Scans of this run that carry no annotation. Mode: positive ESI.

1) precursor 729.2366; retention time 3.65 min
strong (>30%): 499.143 517.153 518.155
medium (5-30%): 269.045 287.062 500.145 519.158
weak (<5%): 323.079 501.154

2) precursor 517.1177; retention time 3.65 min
strong (>30%): 185.096 306.042 320.016 473.129 475.124 476.131 515.115
medium (5-30%): 261.047 263.035 273.028 275.021 316.036 317.035 474.136

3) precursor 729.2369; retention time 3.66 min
strong (>30%): 499.139 517.156 518.157
medium (5-30%): 102.056 129.102 130.063 308.170 440.930 500.137 521.141 701.609 703.020 706.951 709.139

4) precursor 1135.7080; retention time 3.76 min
strong (>30%): 86.096 120.079 136.074 187.109 288.154 1107.935 1132.841
medium (5-30%): 138.052 211.145 226.120 511.261 1024.769 1129.000 1129.590

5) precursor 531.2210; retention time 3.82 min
strong (>30%): 531.222
medium (5-30%): 309.179 310.182 355.189 356.189
weak (<5%): 283.965 328.110 333.118 335.144 354.176 391.231 417.189 485.219 486.211

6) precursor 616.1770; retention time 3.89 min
strong (>30%): 557.166 616.178
medium (5-30%): 186.963 246.919 269.928 415.980 464.048 475.979 477.992 478.191 480.843 498.148 548.691 614.171

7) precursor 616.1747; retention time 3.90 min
strong (>30%): 616.177
medium (5-30%): 557.164 614.177
weak (<5%): 109.073 310.929 470.265 498.148 499.158 555.156 555.323 558.167 559.167 583.271 588.939

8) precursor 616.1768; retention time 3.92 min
strong (>30%): 616.176
medium (5-30%): 498.144 557.161 614.181
weak (<5%): 287.947 361.687 403.345 499.150 555.175 556.164 558.018 558.172 558.771 559.170

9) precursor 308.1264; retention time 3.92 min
strong (>30%): 308.129
medium (5-30%): 109.026 156.977 255.165 306.176

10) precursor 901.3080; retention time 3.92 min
strong (>30%): 616.177 617.177
medium (5-30%): 557.165 558.162 614.174 618.177 834.042 849.737 878.159
weak (<5%): 120.078 173.130 880.399 896.676

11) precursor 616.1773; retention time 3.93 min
strong (>30%): 616.176
medium (5-30%): 498.146 557.160 558.169 614.181
weak (<5%): 243.935 496.156 497.146 499.151 540.006 555.164 556.163 559.162

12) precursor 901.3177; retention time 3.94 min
strong (>30%): 616.178 617.178
medium (5-30%): 435.201 461.224 522.608 618.178 624.706 715.727 877.512 886.002 888.636 891.069 892.421 897.523

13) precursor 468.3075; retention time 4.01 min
strong (>30%): 184.076 468.311
medium (5-30%): 104.106 125.002 170.078 178.955 211.202 257.110 370.329 402.807 437.803 450.299 466.013 466.259

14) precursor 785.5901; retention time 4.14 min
strong (>30%): 184.072
medium (5-30%): 184.110 185.071 189.159 248.176 334.691 357.281 358.283 376.299 491.761 543.602 575.997 699.833 767.531

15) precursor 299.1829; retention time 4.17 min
strong (>30%): 299.185
medium (5-30%): 176.984 201.094 253.173
weak (<5%): 195.878

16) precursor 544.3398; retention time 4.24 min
strong (>30%): 104.107 184.073 483.248 544.341
medium (5-30%): 526.331 542.327
weak (<5%): 105.104 484.254

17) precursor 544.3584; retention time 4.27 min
strong (>30%): 104.105 184.074 483.258 542.316
medium (5-30%): 86.094 135.115 136.960 185.076 402.826 451.260 461.355 484.253 526.329 527.130

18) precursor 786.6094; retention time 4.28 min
strong (>30%): 184.072 784.588
medium (5-30%): 86.096 137.082 185.070 530.756 568.368 723.262 753.141 762.671 784.509
weak (<5%): 228.136 429.988 667.772

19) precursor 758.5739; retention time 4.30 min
strong (>30%): 184.073 758.574
medium (5-30%): 120.081 745.595
weak (<5%): 83.020 185.076 247.146 257.134 576.491 670.813

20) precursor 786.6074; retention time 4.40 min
strong (>30%): 184.072 786.598
medium (5-30%): 185.079 784.585

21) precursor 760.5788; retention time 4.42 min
strong (>30%): 184.073 758.571
medium (5-30%): 760.577

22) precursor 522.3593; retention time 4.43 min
strong (>30%): 184.073 522.360
medium (5-30%): 104.106 147.003 185.075 198.997 254.924 326.009 339.285 340.291 401.306 504.341 505.341 520.337

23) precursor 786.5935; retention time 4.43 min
strong (>30%): 184.073
medium (5-30%): 784.592 786.596

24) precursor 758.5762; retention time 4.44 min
strong (>30%): 184.073 758.569
medium (5-30%): 185.074

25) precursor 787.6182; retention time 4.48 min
strong (>30%): 184.073
medium (5-30%): 784.584 785.589 787.611
weak (<5%): 185.075 186.076

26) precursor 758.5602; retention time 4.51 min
strong (>30%): 184.073 758.565
medium (5-30%): 185.078

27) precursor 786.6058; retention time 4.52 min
strong (>30%): 184.073 786.603
medium (5-30%): 784.588

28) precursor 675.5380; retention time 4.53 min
strong (>30%): 184.072 675.546
medium (5-30%): 188.102 340.143 458.755 544.425 571.749 600.174 603.225 629.210 632.825 638.133 641.666 673.397

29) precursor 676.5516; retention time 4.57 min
strong (>30%): 184.073
medium (5-30%): 162.906 185.076 318.188 365.140 397.309 472.797 509.028 512.870 515.241 580.653 590.045 618.036 673.037

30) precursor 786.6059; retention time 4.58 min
strong (>30%): 184.073 786.600
medium (5-30%): 185.077 784.586

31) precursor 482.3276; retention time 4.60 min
strong (>30%): 341.304 342.309
medium (5-30%): 89.058 185.096 216.064 286.297 289.228 295.040 301.259 331.237 343.309 356.845 427.295 480.332

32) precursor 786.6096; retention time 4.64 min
strong (>30%): 184.073
medium (5-30%): 185.078 784.582 786.602

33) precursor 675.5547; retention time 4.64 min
strong (>30%): 184.071
medium (5-30%): 362.821 497.169 675.553
weak (<5%): 302.856 307.151 384.952 392.156 431.043 480.811 515.751 586.777 603.244 621.490

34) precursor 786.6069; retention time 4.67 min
strong (>30%): 184.072
medium (5-30%): 185.076 784.583 786.601

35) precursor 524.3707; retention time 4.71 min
strong (>30%): 104.105 184.072
medium (5-30%): 257.969 258.112 323.295 341.306 377.182 438.426 458.772 461.360 477.393 506.348 507.370 522.349

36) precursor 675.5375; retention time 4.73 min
strong (>30%): 184.074
medium (5-30%): 185.078 633.109 675.547
weak (<5%): 127.959 425.173 532.153 549.652

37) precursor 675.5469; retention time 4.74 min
strong (>30%): 184.075
medium (5-30%): 185.075 675.540
weak (<5%): 605.288

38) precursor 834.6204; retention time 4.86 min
strong (>30%): 184.072
medium (5-30%): 185.104 187.022 279.088 317.890 348.144 405.232 414.206 480.714 541.047 700.393 746.391 771.471 831.557

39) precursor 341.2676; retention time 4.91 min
strong (>30%): 341.267
medium (5-30%): 111.119 161.129 205.043 240.233 244.132 262.250 264.277 303.183 328.740 339.034 339.187

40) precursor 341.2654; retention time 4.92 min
strong (>30%): 341.267
medium (5-30%): 95.084 140.961 158.993 159.045 204.035 272.902 339.357
weak (<5%): 289.167

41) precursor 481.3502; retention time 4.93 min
strong (>30%): 339.247 479.375 481.347
medium (5-30%): 141.095 293.260 305.246 345.217 417.397 427.322 445.336 447.717 448.353 479.269 479.332

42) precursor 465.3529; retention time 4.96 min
strong (>30%): 317.251 411.324 429.336 430.337 445.334 447.350 463.341
medium (5-30%): 175.147 285.257 331.255 393.323 399.328 401.338 406.344

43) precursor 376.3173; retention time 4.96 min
strong (>30%): 376.319
medium (5-30%): 110.107 119.083 139.109 142.984 184.071 257.152 266.801 292.840 294.252 296.769 314.836 359.299 374.315

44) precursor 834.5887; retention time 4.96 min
strong (>30%): 184.072 834.596
medium (5-30%): 146.983 201.000 268.089 345.019 471.300 525.691 564.364 581.693 596.014 831.416 832.580 832.643

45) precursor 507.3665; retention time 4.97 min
strong (>30%): 339.251 505.359 507.363
medium (5-30%): 183.080 201.990 227.093 227.124 231.174 279.089 279.233 313.246 379.246 425.171 446.371

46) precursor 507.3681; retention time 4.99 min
strong (>30%): 339.246 507.362
medium (5-30%): 185.011 322.247 331.197 339.286 340.250 375.963 438.070 458.798 473.374 488.432 489.366 505.348

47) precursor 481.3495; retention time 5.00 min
strong (>30%): 481.351
medium (5-30%): 339.252 423.353 467.368 479.344
weak (<5%): 249.186 291.238 297.224 340.251 414.352 422.242 431.348 449.365 479.297

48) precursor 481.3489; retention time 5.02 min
strong (>30%): 481.350
medium (5-30%): 99.079 147.055 277.220 279.234 287.986 299.264 319.236 335.223 339.251 350.922 413.343 428.326 479.357

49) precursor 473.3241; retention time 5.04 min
strong (>30%): 473.328
medium (5-30%): 109.102 115.080 155.110 155.141 245.227 249.184 262.227 309.145 335.151 369.277 391.287 471.235 471.349

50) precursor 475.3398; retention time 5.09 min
strong (>30%): 475.341
medium (5-30%): 99.079 115.034 179.006 201.162 358.176 363.250 369.276 415.369 418.375 437.372 473.326
weak (<5%): 287.249 353.256

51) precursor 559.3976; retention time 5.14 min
strong (>30%): 557.386 559.394
medium (5-30%): 139.072 195.026 205.161 213.039 311.228 315.224 338.239 364.176 391.311 414.170 425.257 478.323

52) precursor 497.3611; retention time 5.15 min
strong (>30%): 495.371 497.360
medium (5-30%): 99.079 109.104 111.114 119.087 221.190 249.184 421.368 431.387 451.333 459.374 494.352 495.306

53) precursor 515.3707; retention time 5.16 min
strong (>30%): 513.353 515.367
medium (5-30%): 85.063 189.125 198.082 262.043 275.204 351.282 459.383 466.712 477.399 481.372 512.496 513.292

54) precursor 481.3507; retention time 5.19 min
strong (>30%): 481.347
medium (5-30%): 238.826 339.254 415.349 417.372 445.329 478.369 479.347 479.379
weak (<5%): 164.150 247.161 293.248 348.259 442.088

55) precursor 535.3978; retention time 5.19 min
strong (>30%): 339.250 533.380 535.396
medium (5-30%): 115.035 219.134 279.236 340.246 341.264 500.380 517.381 519.404 521.402 532.364 533.310

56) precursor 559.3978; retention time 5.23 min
strong (>30%): 557.382 559.392
medium (5-30%): 339.249 340.257 361.231 515.251 542.384 557.331
weak (<5%): 175.157 337.232 477.239 536.333 556.517 557.444

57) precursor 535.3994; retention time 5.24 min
strong (>30%): 339.248 535.396
medium (5-30%): 99.042 133.102 245.229 340.250 519.401 532.367 533.379
weak (<5%): 312.272 341.255 481.360 501.399 521.423

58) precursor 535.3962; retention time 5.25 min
strong (>30%): 339.249 535.397
medium (5-30%): 219.135 221.151 279.229 340.256 501.390 519.399 521.416 533.383
weak (<5%): 497.360 517.390 532.370 533.328

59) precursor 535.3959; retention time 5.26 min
strong (>30%): 339.250 533.376 535.397
medium (5-30%): 129.054 141.129 219.136 340.253 379.279 503.412 517.395 519.396
weak (<5%): 83.084 245.230 357.276

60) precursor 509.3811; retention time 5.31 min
strong (>30%): 509.378
medium (5-30%): 97.100 263.238 281.247 283.263 291.237 299.260 340.246 457.375 463.415 495.287 506.328 507.322 507.366

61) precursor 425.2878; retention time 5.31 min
strong (>30%): 425.287
medium (5-30%): 133.104 151.108 166.062 173.134 189.013 243.059 273.228 359.337 363.304 364.327 369.313 376.101 405.338

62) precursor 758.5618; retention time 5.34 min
strong (>30%): 184.072 758.570
medium (5-30%): 185.075

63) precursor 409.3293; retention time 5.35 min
strong (>30%): 409.331
medium (5-30%): 125.092 131.971 141.130 175.067 184.070 199.135 232.067 252.156 270.947 273.251 337.190 354.293 407.199

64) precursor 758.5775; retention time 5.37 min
strong (>30%): 184.073 758.570
weak (<5%): 185.076

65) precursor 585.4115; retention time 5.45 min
strong (>30%): 361.231 585.410
medium (5-30%): 277.220 299.251 309.202 314.278 337.220 362.235 393.194 443.382 565.390 582.390 582.438 583.397

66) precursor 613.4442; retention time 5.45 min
strong (>30%): 613.447
medium (5-30%): 233.118 336.219 337.237 611.433
weak (<5%): 109.100 156.141 245.223 283.119 333.208 547.459 548.468 575.528 593.541

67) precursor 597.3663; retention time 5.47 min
strong (>30%): 391.201 393.191 595.553 597.371
medium (5-30%): 370.194 373.188 375.182 389.192 392.203 395.198 559.471 578.543 594.367 595.388

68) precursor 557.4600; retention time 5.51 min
strong (>30%): 557.452
medium (5-30%): 83.086 173.132 179.102 193.188 207.180 229.003 279.235 281.249 299.255 333.246 335.202 448.337 536.416

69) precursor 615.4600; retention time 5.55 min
strong (>30%): 615.462
medium (5-30%): 613.445
weak (<5%): 299.260 335.210 337.231 338.238 339.249 340.258 341.308 348.230 479.336 559.470 562.201 599.467

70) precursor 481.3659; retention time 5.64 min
strong (>30%): 481.366
weak (<5%): 123.120 189.162 321.242 337.287 347.790 379.945 413.471 421.369 433.386 443.360 461.355 478.400 479.338

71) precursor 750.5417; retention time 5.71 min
strong (>30%): 184.073 361.275 362.278 385.269 390.281 609.527 748.524 750.547
medium (5-30%): 271.247 386.280 387.286 608.507 610.534 747.522

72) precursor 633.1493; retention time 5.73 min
strong (>30%): 631.452 633.150
medium (5-30%): 225.059 353.230 356.068 371.098 372.104 373.099 473.325 613.438 615.460 616.455 630.425 631.398

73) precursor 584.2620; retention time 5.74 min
strong (>30%): 299.138
medium (5-30%): 286.131 300.142 584.263

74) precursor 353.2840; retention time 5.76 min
strong (>30%): 95.087 95.120 99.047 111.018 231.141 237.036 245.097 265.139 327.119 331.299 332.311 333.250 338.332 351.220

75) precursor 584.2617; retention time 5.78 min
strong (>30%): 299.138
medium (5-30%): 286.131 300.142 584.263

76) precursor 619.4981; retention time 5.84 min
strong (>30%): 617.475 619.493
medium (5-30%): 337.234 338.236 339.251 616.467
weak (<5%): 340.257 540.008

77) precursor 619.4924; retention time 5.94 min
strong (>30%): 619.491
medium (5-30%): 339.251 617.477
weak (<5%): 337.233 340.253 540.010 616.458

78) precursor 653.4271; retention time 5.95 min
strong (>30%): 391.202 393.195 653.427
medium (5-30%): 241.082 301.090 371.169 373.184 374.186 375.175 376.185 389.179 392.199 394.202 651.412

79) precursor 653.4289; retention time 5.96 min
strong (>30%): 391.196 392.199 393.197 653.428
medium (5-30%): 335.149 371.172 372.161 373.188 374.173 375.187 389.176 394.196 395.207 651.408

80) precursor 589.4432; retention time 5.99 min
strong (>30%): 589.445
medium (5-30%): 319.226 343.219 586.464 587.550
weak (<5%): 99.115 148.119 156.987 210.152 283.259 337.237 506.358 553.966 557.466

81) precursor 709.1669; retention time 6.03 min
strong (>30%): 184.074 707.172 709.168
medium (5-30%): 185.076 705.588 706.594
weak (<5%): 186.076

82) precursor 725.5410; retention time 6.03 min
strong (>30%): 184.073 279.268 361.272 364.262 666.484
medium (5-30%): 129.053 362.274 363.284 365.265 542.488 583.506 584.510 667.493 685.430

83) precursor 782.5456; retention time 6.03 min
strong (>30%): 184.073
medium (5-30%): 780.553
weak (<5%): 185.076

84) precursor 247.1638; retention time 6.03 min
strong (>30%): 124.086
medium (5-30%): 189.111 206.144 247.166

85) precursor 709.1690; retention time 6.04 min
strong (>30%): 184.073 707.170 709.167
medium (5-30%): 185.076 705.577
weak (<5%): 186.080 357.066 706.585

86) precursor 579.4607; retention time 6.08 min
strong (>30%): 559.466 579.459
medium (5-30%): 163.146 279.082 279.237 282.285 391.355 405.371 430.376 541.459 560.473 561.482 577.433 577.478

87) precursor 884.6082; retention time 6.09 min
strong (>30%): 884.608
weak (<5%): 184.075 197.021 289.978 305.976 313.168 506.340 548.163 668.391 722.554 728.626 733.406 880.473 882.474

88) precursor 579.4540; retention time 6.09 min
strong (>30%): 559.471 579.461
medium (5-30%): 137.129 195.136 279.230 405.369 419.388 523.453 537.534 541.452 542.459 560.476 561.486 577.485

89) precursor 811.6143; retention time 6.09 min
strong (>30%): 184.073
medium (5-30%): 185.076 807.573 808.577 811.607

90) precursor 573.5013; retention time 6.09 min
strong (>30%): 573.499
medium (5-30%): 108.097 171.120 183.136 189.142 205.156 283.264 319.257 321.240 442.358 541.447 559.468 560.473 571.437

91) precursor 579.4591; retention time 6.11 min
strong (>30%): 579.459
medium (5-30%): 405.372 419.394 537.542 541.463 543.472 559.472 560.485 561.493 576.516 577.461
weak (<5%): 282.280 283.237 545.488

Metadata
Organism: Homo sapiens
Mass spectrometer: maXis
Project: DrugMetabolism
